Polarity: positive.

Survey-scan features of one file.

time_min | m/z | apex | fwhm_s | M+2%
2.58 | 186.976 | 6.2e1 | 9 | -
2.60 | 141.970 | 3.6e1 | 9 | -
2.62 | 536.997 | 7.5e1 | 5 | -
2.64 | 534.989 | 5.4e1 | 7 | -
2.67 | 114.972 | 2.0e1 | 5 | -
2.69 | 154.978 | 2.7e1 | 23 | -
2.70 | 113.972 | 3.1e1 | 34 | -
2.77 | 138.986 | 4.2e1 | 9 | -
2.79 | 297.096 | 2.4e1 | 12 | -
2.84 | 137.973 | 3.0e1 | 22 | -
2.86 | 186.977 | 5.2e1 | 11 | -
2.89 | 154.977 | 3.7e1 | 20 | -
2.89 | 101.014 | 2.5e1 | 33 | -
3.03 | 154.974 | 3.8e1 | 35 | -
3.06 | 186.967 | 3.9e1 | 12 | -
3.08 | 485.142 | 2.9e2 | 4 | -
3.08 | 138.987 | 4.6e1 | 44 | -
3.11 | 119.968 | 2.3e1 | 14 | -
3.13 | 133.980 | 2.2e1 | 13 | -
3.20 | 141.967 | 4.5e1 | 30 | -
3.23 | 139.994 | 4.0e1 | 21 | -
3.23 | 128.957 | 2.2e1 | 8 | -
3.25 | 139.998 | 2.9e1 | 10 | -
3.30 | 145.962 | 5.9e1 | 11 | -
3.30 | 140.999 | 4.5e1 | 15 | -
3.35 | 186.978 | 4.9e1 | 7 | -
3.38 | 138.985 | 4.3e1 | 11 | -
3.43 | 505.011 | 3.4e2 | 5 | -
3.43 | 130.072 | 3.1e2 | 5 | -
3.43 | 207.070 | 2.3e2 | 3 | -
3.43 | 507.005 | 1.8e2 | 3 | -
3.43 | 182.974 | 2.2e1 | 15 | -
3.52 | 154.977 | 2.6e1 | 12 | -
3.52 | 130.974 | 2.1e1 | 22 | -
3.54 | 133.981 | 3.9e1 | 8 | -
3.54 | 101.012 | 2.0e1 | 8 | -
3.57 | 757.256 | 3.7e2 | 4 | -
3.57 | 137.973 | 3.3e1 | 47 | -
3.59 | 133.984 | 3.8e1 | 10 | -
3.64 | 101.971 | 4.8e1 | 90 | -
3.67 | 184.995 | 6.2e1 | 32 | -
3.76 | 741.258 | 2.2e3 | 4 | 11
3.76 | 297.096 | 2.0e1 | 4 | -
3.81 | 125.971 | 3.0e1 | 30 | -
3.83 | 141.966 | 4.4e1 | 20 | -
3.83 | 140.960 | 3.8e1 | 50 | -
3.89 | 128.960 | 2.1e1 | 20 | -
3.91 | 130.975 | 2.1e1 | 16 | -
3.95 | 141.002 | 4.8e1 | 32 | -
3.95 | 142.993 | 2.4e1 | 8 | -
3.96 | 160.084 | 2.9e2 | 4 | -
3.96 | 458.073 | 4.7e1 | 3 | -
4.01 | 125.973 | 2.8e1 | 47 | -
4.03 | 130.972 | 2.2e1 | 14 | -
4.05 | 139.995 | 3.9e1 | 51 | -
4.06 | 113.970 | 4.0e1 | 80 | -
4.10 | 145.962 | 6.8e1 | 187 | -
4.12 | 142.999 | 2.1e1 | 10 | -
4.13 | 111.022 | 2.2e1 | 12 | -
4.18 | 111.025 | 3.7e1 | 10 | -
4.18 | 130.975 | 2.0e1 | 14 | -
4.20 | 172.106 | 3.3e1 | 3 | -
4.27 | 140.999 | 5.8e1 | 16 | -
4.27 | 164.028 | 3.8e1 | 5 | -
4.27 | 100.965 | 2.1e1 | 7 | -
4.29 | 595.191 | 1.6e3 | 4 | 8
4.29 | 236.194 | 3.6e2 | 5 | -
4.29 | 648.109 | 4.8e1 | 3 | -
4.32 | 235.189 | 7.4e2 | 6 | -
4.32 | 128.960 | 2.2e1 | 21 | -
4.35 | 186.975 | 6.0e1 | 11 | -
4.37 | 741.265 | 5.6e1 | 5 | -
4.39 | 184.997 | 5.5e1 | 23 | -
4.39 | 297.102 | 2.1e1 | 11 | -
4.40 | 154.975 | 3.2e1 | 99 | -
4.40 | 130.971 | 2.1e1 | 6 | -
4.44 | 139.993 | 3.2e1 | 11 | -
4.44 | 182.973 | 2.2e1 | 48 | -
4.46 | 137.972 | 3.8e1 | 46 | -
4.47 | 113.968 | 3.4e1 | 11 | -
4.47 | 741.239 | 2.0e1 | 5 | -
4.52 | 133.982 | 4.0e1 | 54 | -
4.54 | 186.970 | 5.5e1 | 11 | -
4.54 | 114.976 | 2.2e1 | 10 | -
4.56 | 160.085 | 1.1e2 | 3 | -
4.56 | 111.023 | 2.9e1 | 6 | -
4.59 | 158.970 | 9.1e1 | 199 | -
4.59 | 142.994 | 2.1e1 | 10 | -
4.63 | 632.109 | 7.7e1 | 4 | -
4.64 | 579.196 | 3.4e3 | 4 | 9
4.64 | 433.132 | 9.9e2 | 4 | -
4.64 | 532.080 | 1.3e2 | 4 | -
4.64 | 681.130 | 9.0e1 | 4 | -
4.64 | 678.148 | 8.3e1 | 4 | -
4.64 | 573.109 | 4.3e1 | 5 | -
4.64 | 186.964 | 3.2e1 | 6 | -
4.66 | 111.025 | 4.5e1 | 5 | -
4.66 | 141.003 | 4.3e1 | 17 | -
4.66 | 108.967 | 2.2e1 | 19 | -
4.68 | 141.966 | 4.6e1 | 50 | -
4.68 | 125.972 | 2.3e1 | 17 | -
4.69 | 130.973 | 2.2e1 | 32 | -
4.71 | 182.973 | 2.1e1 | 15 | -
4.73 | 139.998 | 3.7e1 | 8 | -
4.76 | 186.973 | 5.3e1 | 8 | -
4.78 | 138.986 | 5.8e1 | 89 | -
4.80 | 130.072 | 5.2e1 | 5 | -
4.83 | 563.086 | 2.9e1 | 7 | -
4.85 | 140.960 | 4.5e1 | 38 | -
4.85 | 125.969 | 3.0e1 | 8 | -
4.85 | 114.973 | 2.1e1 | 15 | -
4.86 | 139.994 | 3.4e1 | 9 | -
4.88 | 141.000 | 5.0e1 | 12 | -
4.91 | 207.073 | 8.6e2 | 9 | 5
4.91 | 394.061 | 1.5e2 | 5 | -
4.91 | 169.983 | 2.0e1 | 9 | -
4.93 | 340.095 | 2.8e2 | 5 | -
4.93 | 231.987 | 1.7e2 | 4 | -
4.93 | 438.055 | 1.1e2 | 3 | -
4.93 | 396.056 | 8.6e1 | 4 | -
4.93 | 175.047 | 8.2e1 | 4 | -
4.93 | 339.088 | 7.4e1 | 6 | -
4.93 | 436.042 | 4.9e1 | 8 | -
5.00 | 399.020 | 9.2e1 | 5 | -
5.02 | 397.024 | 2.7e2 | 5 | -
5.02 | 435.044 | 8.6e1 | 3 | -
5.02 | 341.101 | 4.1e1 | 3 | -
5.05 | 100.968 | 2.5e1 | 13 | -
5.05 | 235.985 | 2.4e1 | 9 | -
5.07 | 178.044 | 3.2e2 | 4 | -
5.07 | 114.043 | 2.4e2 | 4 | -
5.07 | 163.955 | 2.8e1 | 7 | -
5.12 | 355.134 | 2.8e1 | 4 | -
5.19 | 182.973 | 2.3e1 | 8 | -
5.22 | 113.970 | 4.6e1 | 62 | -
5.31 | 133.980 | 3.4e1 | 6 | -
5.31 | 100.966 | 2.4e1 | 15 | -
5.34 | 182.972 | 2.2e1 | 10 | -
5.36 | 141.001 | 4.6e1 | 19 | -
5.36 | 111.024 | 4.4e1 | 4 | -
5.39 | 141.968 | 5.0e1 | 24 | -
5.42 | 140.960 | 4.8e1 | 15 | -
5.44 | 114.972 | 2.3e1 | 19 | -
5.44 | 135.978 | 2.2e1 | 60 | -
5.46 | 138.986 | 6.1e1 | 35 | -
5.48 | 133.981 | 3.6e1 | 13 | -
5.49 | 143.003 | 2.0e1 | 9 | -
5.51 | 141.004 | 4.8e1 | 26 | -
5.56 | 138.988 | 5.6e1 | 5 | -
5.56 | 111.024 | 5.1e1 | 7 | -
5.56 | 112.021 | 2.3e1 | 8 | -
5.59 | 139.992 | 3.1e1 | 10 | -
5.61 | 133.983 | 4.4e1 | 82 | -
5.63 | 130.973 | 2.4e1 | 22 | -
5.65 | 138.986 | 6.3e1 | 37 | -
5.65 | 154.973 | 3.1e1 | 33 | -
5.66 | 142.997 | 2.6e1 | 10 | -
5.71 | 187.934 | 2.5e1 | 10 | -
5.76 | 128.961 | 2.4e1 | 13 | -
5.80 | 145.959 | 6.5e1 | 6 | -
5.80 | 140.965 | 6.4e1 | 7 | -
5.82 | 141.000 | 4.3e1 | 22 | -
5.82 | 135.978 | 2.6e1 | 20 | -
5.83 | 688.283 | 2.5e1 | 9 | -
5.85 | 182.969 | 2.7e1 | 16 | -
5.87 | 114.970 | 2.2e1 | 10 | -
5.88 | 139.994 | 3.3e1 | 20 | -
5.88 | 182.974 | 2.2e1 | 15 | -
5.90 | 112.022 | 2.2e1 | 17 | -
5.93 | 140.961 | 4.6e1 | 8 | -
6.04 | 114.973 | 2.6e1 | 13 | -
6.05 | 112.023 | 2.7e1 | 8 | -
6.07 | 355.133 | 9.2e1 | 4 | -
6.07 | 100.015 | 4.2e1 | 8 | -
6.12 | 138.984 | 5.9e1 | 10 | -
6.12 | 186.971 | 5.0e1 | 13 | -
6.14 | 141.001 | 5.2e1 | 10 | -
6.16 | 128.959 | 2.0e1 | 20 | -
6.22 | 141.966 | 5.1e1 | 36 | -
6.22 | 182.971 | 2.7e1 | 21 | -
6.27 | 130.974 | 2.3e1 | 45 | -
6.29 | 125.974 | 2.5e1 | 10 | -
6.36 | 111.024 | 6.4e1 | 17 | -
6.36 | 543.232 | 2.0e1 | 8 | -
6.36 | 112.020 | 2.0e1 | 12 | -
6.39 | 185.935 | 2.1e1 | 54 | -
6.41 | 397.062 | 5.8e1 | 6 | -
6.41 | 140.998 | 4.6e1 | 13 | -
6.41 | 114.974 | 2.5e1 | 7 | -
6.43 | 141.970 | 4.5e1 | 4 | -
6.43 | 179.002 | 2.4e1 | 20 | -
6.44 | 158.970 | 1.0e2 | 300 | -
6.44 | 187.938 | 2.9e1 | 16 | -
6.44 | 112.966 | 2.1e1 | 7 | -
6.51 | 545.246 | 5.3e1 | 4 | -
6.53 | 141.967 | 4.5e1 | 8 | -
6.55 | 118.969 | 2.0e1 | 9 | -
6.58 | 139.996 | 4.0e1 | 61 | -
6.58 | 154.976 | 3.3e1 | 34 | -
6.58 | 112.961 | 2.0e1 | 16 | -
